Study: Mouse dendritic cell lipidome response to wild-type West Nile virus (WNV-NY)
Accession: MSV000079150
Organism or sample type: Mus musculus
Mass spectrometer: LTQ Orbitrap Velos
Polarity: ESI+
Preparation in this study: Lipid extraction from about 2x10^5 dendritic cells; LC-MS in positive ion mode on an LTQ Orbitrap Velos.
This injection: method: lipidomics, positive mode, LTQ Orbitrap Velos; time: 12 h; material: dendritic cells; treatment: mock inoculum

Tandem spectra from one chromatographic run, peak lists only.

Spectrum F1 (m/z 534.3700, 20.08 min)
431.352=51|432.293=195|433.285=178|487.315=71|488.367=867|
489.358=999

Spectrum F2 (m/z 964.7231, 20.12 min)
233.085=158|291.149=156|349.284=105|407.341=100|465.382=130|
523.434=92|541.491=25|581.553=35|599.458=25|639.618=46|
697.541=44|773.432=23|889.742=28|946.685=90|947.691=999

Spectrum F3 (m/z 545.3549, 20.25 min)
179.051=157|245.083=130|309.739=169|315.260=773|376.222=197|
398.290=236|399.367=191|406.128=254|414.290=251|463.087=135|
469.837=277|473.469=388|486.142=137|487.411=374|489.189=999|
527.452=284|528.411=212|536.047=520

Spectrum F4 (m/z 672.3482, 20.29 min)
228.232=110|393.767=142|404.917=159|477.703=123|487.354=161|
506.238=157|577.241=127|589.321=155|599.373=134|612.496=125|
614.473=461|627.342=999|636.842=244|637.536=211|643.635=201|
654.146=803|655.180=650|661.561=123

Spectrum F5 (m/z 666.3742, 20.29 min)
215.144=34|223.053=31|271.208=61|279.116=87|335.180=103|
433.157=47|453.126=63|509.189=388|565.251=166|621.315=999

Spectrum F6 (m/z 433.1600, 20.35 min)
158.954=27|215.084=69|222.999=74|244.959=97|279.048=226|
320.985=377|323.018=57|335.188=61|361.271=21|375.233=23|
376.162=106|377.062=999|415.297=68|416.343=33

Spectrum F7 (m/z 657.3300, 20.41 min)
181.027=104|283.111=64|284.115=57|313.122=171|314.126=165|
315.128=80|369.185=266|370.189=349|371.191=182|488.135=63|
489.137=52|543.195=188|544.198=719|545.200=688|599.258=86|
600.261=852|601.264=999|657.326=509

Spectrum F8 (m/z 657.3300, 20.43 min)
543.250=27|544.255=94|545.257=48|599.514=186|600.361=999|
601.272=592|602.079=24

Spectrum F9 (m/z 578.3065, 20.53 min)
217.171=67|283.117=65|369.334=83|371.192=63|435.248=94|
465.190=55|515.198=74|517.128=55|518.294=65|522.240=60|
522.857=79|533.372=162|543.572=97|546.306=97|560.326=999|
561.456=415|566.791=96|570.566=99

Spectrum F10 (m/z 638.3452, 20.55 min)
337.025=36|338.030=20|393.090=92|394.094=66|427.076=31|
470.127=22|483.141=94|525.185=88|526.187=259|581.247=137|
582.251=999

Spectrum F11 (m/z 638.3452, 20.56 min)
483.161=96|526.260=38|581.302=155|582.261=999|583.229=54|
593.271=29|621.241=212

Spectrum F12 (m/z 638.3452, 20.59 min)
483.140=92|526.229=35|581.286=144|582.250=999|583.246=51|
593.326=29|620.573=28|621.362=169

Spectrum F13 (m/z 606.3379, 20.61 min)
336.159=22|451.177=122|560.688=113|561.345=999

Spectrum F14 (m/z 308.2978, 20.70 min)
95.086=521|97.102=303|109.102=483|111.118=163|114.092=209|
121.102=235|123.118=317|128.108=164|133.102=186|135.118=235|
137.133=224|147.118=198|149.133=166|161.134=183|175.149=181|
273.260=838|291.270=999|308.295=884

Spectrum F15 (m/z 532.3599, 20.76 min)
319.112=36|375.175=968|431.238=999|487.301=451|532.359=82

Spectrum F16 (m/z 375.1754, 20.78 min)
263.049=400|319.112=999|375.175=668

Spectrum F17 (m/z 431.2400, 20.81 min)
98.985=999|147.117=35|161.037=21|208.955=148|210.952=71|
243.020=70|263.049=115|271.207=21|279.118=26|319.112=656|
361.027=28|375.115=35|375.175=918|392.312=25|394.308=21|
395.277=39|413.080=34

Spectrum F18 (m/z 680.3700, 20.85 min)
353.429=128|433.354=107|452.420=118|483.252=93|491.591=102|
538.287=98|539.636=146|550.418=93|552.413=154|595.104=104|
598.731=99|617.485=144|620.190=189|621.375=546|624.483=124|
662.495=782|663.533=999|664.499=182

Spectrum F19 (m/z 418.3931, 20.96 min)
232.229=19|418.393=999

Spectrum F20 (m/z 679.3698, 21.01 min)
324.237=45|366.266=75|382.258=97|450.973=109|476.301=50|
548.559=54|589.218=61|591.307=75|603.500=69|619.463=91|
621.544=97|623.445=139|632.456=76|647.323=52|661.332=355|
662.446=999|664.328=57|679.361=957

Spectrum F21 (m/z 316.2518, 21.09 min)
88.083=26|106.034=27|117.039=426|118.019=260|121.088=28|
133.122=48|134.031=39|166.200=28|193.130=35|194.105=71|
196.127=26|210.163=36|255.281=111|257.121=25|270.190=35|
298.224=196|299.162=999|307.177=71

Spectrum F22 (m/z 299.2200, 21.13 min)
227.139=999|227.765=50|245.167=44|263.210=63|264.318=53|
281.219=819|282.244=104

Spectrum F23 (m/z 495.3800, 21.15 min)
267.166=458|285.176=999|303.187=163

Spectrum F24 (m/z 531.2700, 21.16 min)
240.107=83|292.248=151|302.143=93|359.317=145|360.251=93|
389.398=128|390.286=378|471.284=253|472.316=119|475.056=64|
485.357=999|486.358=473|512.570=94|513.402=273|514.410=199

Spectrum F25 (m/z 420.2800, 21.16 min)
419.059=5|419.111=6|419.138=7|419.162=8|419.189=7|
419.280=999|419.396=270|419.475=6|420.284=508|420.398=64

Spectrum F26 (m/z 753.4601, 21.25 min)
525.248=116|543.259=460|561.269=179|579.281=15|697.396=68|
753.459=999

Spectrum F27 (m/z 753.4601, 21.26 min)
525.269=999|526.220=35|543.241=35|697.433=140

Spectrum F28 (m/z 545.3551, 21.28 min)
100.940=297|126.073=272|169.084=250|172.995=309|175.068=250|
220.132=385|242.099=232|265.055=250|316.197=999|316.945=286|
317.200=539|358.166=277|432.332=259|450.184=253|458.371=276|
488.240=235

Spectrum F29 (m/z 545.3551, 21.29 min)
219.151=57|220.176=125|221.109=73|239.170=33|271.153=27|
316.162=108|317.184=160|318.324=121|334.309=36|377.264=32|
461.351=31|471.693=34|487.294=59|489.281=101|513.199=57|
527.392=321|529.234=32|545.357=999

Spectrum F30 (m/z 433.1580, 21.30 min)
147.040=20|159.109=27|215.111=92|223.044=117|227.000=20|
244.955=135|271.169=22|279.079=314|320.982=422|322.809=32|
335.110=87|376.433=56|377.101=999|415.223=73|416.228=40|
433.159=439

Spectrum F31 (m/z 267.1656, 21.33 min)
95.115=47|123.101=82|139.139=40|155.107=118|165.195=91|
169.184=49|179.169=38|183.229=61|193.177=95|197.172=56|
211.130=122|221.247=90|223.159=51|225.078=109|231.211=118|
232.186=48|235.193=73|249.179=999

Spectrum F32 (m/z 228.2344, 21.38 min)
115.997=52|129.040=66|130.117=48|133.073=49|134.100=64|
148.008=41|158.062=109|165.014=61|166.169=298|170.160=89|
175.074=75|186.201=112|192.193=115|196.231=83|197.179=38|
200.051=109|210.174=999|211.067=94

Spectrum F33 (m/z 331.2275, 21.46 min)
108.079=122|175.042=83|203.149=125|205.197=75|219.155=163|
225.162=70|231.105=88|252.959=605|255.030=225|261.155=97|
271.220=299|275.206=109|289.229=137|290.217=104|299.271=124|
301.299=185|313.305=999|314.179=179

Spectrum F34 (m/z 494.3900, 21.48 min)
267.166=194|284.192=10|285.176=463|303.187=68|494.392=999

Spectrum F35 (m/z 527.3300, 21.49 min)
163.113=341|174.978=75|219.176=999|471.134=54

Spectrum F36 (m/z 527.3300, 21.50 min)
163.087=118|219.150=999|454.147=171|471.140=49|509.532=50|
510.337=64

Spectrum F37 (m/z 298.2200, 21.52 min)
245.230=90|263.193=298|280.287=999|281.257=293

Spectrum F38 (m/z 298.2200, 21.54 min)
245.207=71|263.161=305|280.239=999|281.175=288

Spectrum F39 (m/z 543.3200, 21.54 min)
163.113=59|179.108=129|191.145=22|219.176=564|280.997=95|
487.166=999

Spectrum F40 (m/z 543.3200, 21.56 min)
163.038=21|179.103=55|219.173=406|316.194=21|414.257=20|
470.218=179|487.205=999|525.411=45|526.399=57

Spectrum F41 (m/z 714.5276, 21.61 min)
133.087=23|263.048=32|283.165=40|319.111=219|375.174=999|
431.238=160|607.161=21

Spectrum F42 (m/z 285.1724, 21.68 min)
121.015=90|137.010=382|153.005=999|155.020=144|171.015=645|
203.094=167|219.089=817|221.104=408|237.099=708|285.172=240

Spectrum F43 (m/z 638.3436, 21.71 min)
117.092=24|337.026=38|338.031=28|393.089=126|394.093=92|
469.122=22|470.125=26|525.183=90|526.186=299|581.247=128|
582.250=999

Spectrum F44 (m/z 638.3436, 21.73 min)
526.255=27|581.273=119|582.275=999|583.334=37|620.486=36|
621.365=157|629.396=28

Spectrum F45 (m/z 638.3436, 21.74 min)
526.242=37|581.300=173|582.287=999|583.232=57|620.634=35|
621.357=164|629.451=60

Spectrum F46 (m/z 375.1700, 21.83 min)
263.049=216|319.112=933|375.175=999

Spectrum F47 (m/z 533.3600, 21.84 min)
100.105=28|177.851=36|228.235=30|260.822=27|280.304=30|
319.106=60|320.114=101|375.175=472|375.415=28|376.178=999|
431.238=69|432.242=370|488.305=37

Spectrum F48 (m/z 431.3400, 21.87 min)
95.027=154|98.985=347|140.987=39|161.074=154|179.084=25|
181.123=30|208.954=113|210.952=53|225.046=657|225.069=233|
281.132=57|319.112=311|337.194=140|361.028=45|367.144=29|
375.175=999|399.173=338|413.078=30

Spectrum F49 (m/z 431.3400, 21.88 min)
224.995=134|318.976=28|320.848=69|337.180=24|375.179=999|
376.026=21|399.160=66|413.291=60|431.334=164

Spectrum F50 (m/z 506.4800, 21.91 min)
92.954=171|115.107=126|123.025=349|223.200=145|258.177=197|
338.317=609|376.178=480|377.095=230|377.181=855|389.256=147|
432.240=299|433.243=999|443.140=138|489.308=261

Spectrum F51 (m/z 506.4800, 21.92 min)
244.259=20|278.305=53|279.260=75|338.409=24|461.267=70|
474.919=39|488.411=117|489.344=999

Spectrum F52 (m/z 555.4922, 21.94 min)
269.760=94|278.272=608|327.354=181|328.249=163|447.146=174|
467.360=102|481.380=122|495.460=95|499.340=865|509.499=101|
513.264=119|520.646=142|523.333=185|535.070=115|537.393=999|
538.458=782|546.845=187|547.530=175

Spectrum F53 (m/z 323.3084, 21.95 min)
123.138=31|149.151=47|153.112=47|165.054=35|207.175=39|
249.203=62|261.201=43|263.215=74|267.182=53|269.163=850|
276.818=43|278.235=322|282.216=230|287.285=129|291.225=85|
295.274=84|305.239=999|306.195=52

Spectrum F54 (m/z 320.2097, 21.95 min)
158.872=20|263.048=356|264.052=999|302.250=92

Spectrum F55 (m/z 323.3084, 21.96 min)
109.088=30|123.129=29|211.150=44|221.106=57|249.173=56|
253.244=27|259.258=31|263.270=40|267.236=58|269.225=999|
277.153=31|278.283=250|282.142=179|291.233=46|295.350=29|
305.279=664|306.291=45|314.712=35

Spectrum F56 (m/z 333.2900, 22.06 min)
91.055=112|240.270=181|241.274=37|333.293=999

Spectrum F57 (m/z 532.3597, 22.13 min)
319.112=30|375.175=953|431.238=999|487.301=421|532.359=77

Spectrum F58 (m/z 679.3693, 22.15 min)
277.266=87|325.088=110|382.227=87|410.374=82|429.122=82|
451.326=124|473.115=85|477.975=78|521.372=95|563.592=90|
620.957=122|623.311=561|634.430=111|641.035=103|647.224=103|
661.241=471|662.521=999|671.090=98

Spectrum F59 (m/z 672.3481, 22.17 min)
285.109=41|309.261=37|329.334=40|459.422=56|530.260=52|
577.132=109|583.920=33|611.697=34|614.487=66|616.367=103|
619.026=36|625.491=36|626.461=78|636.625=34|637.367=182|
654.503=222|655.534=999|663.347=39

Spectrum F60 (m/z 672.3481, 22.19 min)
173.151=43|231.134=59|241.132=34|459.173=103|505.456=28|
555.416=25|577.141=95|614.526=50|616.353=112|625.455=59|
626.529=26|627.592=29|636.491=33|637.278=174|641.629=42|
654.467=176|655.526=999|663.001=61

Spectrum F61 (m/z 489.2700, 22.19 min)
163.068=31|178.211=34|179.095=34|210.111=999|223.041=35|
285.026=29|308.345=34|316.670=33|337.978=35|376.177=145|
377.181=305|431.216=279|433.240=73

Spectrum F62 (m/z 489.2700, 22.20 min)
210.041=172|302.359=21|376.270=56|377.201=113|400.862=27|
431.215=331|432.227=306|433.234=999|453.168=25|471.366=132|
472.381=107

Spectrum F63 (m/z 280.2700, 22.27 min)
149.133=21|156.150=27|165.181=35|170.164=30|179.224=32|
184.209=25|244.240=47|245.254=406|262.270=145|263.249=999

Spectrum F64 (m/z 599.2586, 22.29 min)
175.017=146|181.027=202|227.048=185|231.080=53|239.048=38|
257.059=79|283.112=201|313.122=999|331.133=47|369.185=222|
487.132=228|543.195=584|599.259=80

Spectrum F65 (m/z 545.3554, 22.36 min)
183.097=246|297.367=213|311.321=443|316.242=498|317.286=380|
318.393=284|374.381=215|433.297=368|443.279=358|482.512=454|
485.387=250|488.144=475|489.270=967|500.427=628|503.273=218|
513.333=342|526.637=292|527.489=999

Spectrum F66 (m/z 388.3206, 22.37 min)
164.148=36|223.051=102|255.249=46|262.111=42|279.257=50|
297.221=77|319.090=43|328.218=69|330.995=111|332.134=203|
333.099=731|343.294=280|344.258=47|352.363=157|356.250=54|
359.152=45|370.293=325|371.246=999

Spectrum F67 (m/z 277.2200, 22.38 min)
95.033=56|109.094=49|113.067=30|137.095=26|145.070=22|
147.070=40|151.073=36|155.069=65|163.106=28|165.114=999|
179.134=61|207.091=172|221.110=41|231.207=24|241.249=33|
242.154=25|259.193=267|260.168=67

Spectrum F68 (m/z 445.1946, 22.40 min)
159.064=57|185.190=22|213.228=22|215.139=140|223.062=34|
241.216=240|243.270=43|271.246=374|279.128=123|333.086=182|
335.184=681|335.825=26|353.206=75|389.165=999|390.033=24|
427.364=28|429.188=59

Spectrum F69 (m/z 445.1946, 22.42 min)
159.007=42|213.066=20|215.055=156|223.041=27|241.178=240|
243.102=39|271.160=379|279.070=122|333.020=184|335.154=662|
353.164=80|389.105=999|427.241=25|428.938=79

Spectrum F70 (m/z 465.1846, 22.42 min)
113.001=34|117.011=33|147.022=35|165.032=79|183.043=68|
195.043=212|210.994=22|213.054=933|229.004=155|259.015=999|
379.110=27|409.120=49|435.173=57|447.173=39|465.184=116

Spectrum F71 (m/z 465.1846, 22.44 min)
213.020=234|258.996=999|409.139=171|435.153=301|447.364=45

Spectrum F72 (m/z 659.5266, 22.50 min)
173.141=58|346.376=107|488.528=174|583.125=54|596.470=52|
600.192=106|604.381=76|613.659=54|615.442=62|623.435=69|
628.517=81|630.027=56|641.460=514|642.426=999|643.383=68|
647.608=59|651.142=121|652.562=70

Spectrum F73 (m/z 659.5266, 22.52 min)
477.288=155|487.455=197|488.322=276|523.441=97|529.401=97|
575.511=108|596.156=97|599.433=87|601.498=261|603.381=324|
614.804=272|623.771=245|631.521=102|641.464=910|642.573=999|
643.537=98|650.093=195|651.546=252

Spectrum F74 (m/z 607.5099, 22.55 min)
241.122=105|271.107=141|272.292=125|335.322=121|336.131=213|
337.175=232|494.336=101|543.468=99|547.492=103|548.766=103|
549.484=184|551.292=999|552.281=151|563.292=239|571.363=132|
589.470=567|590.438=235|599.005=220
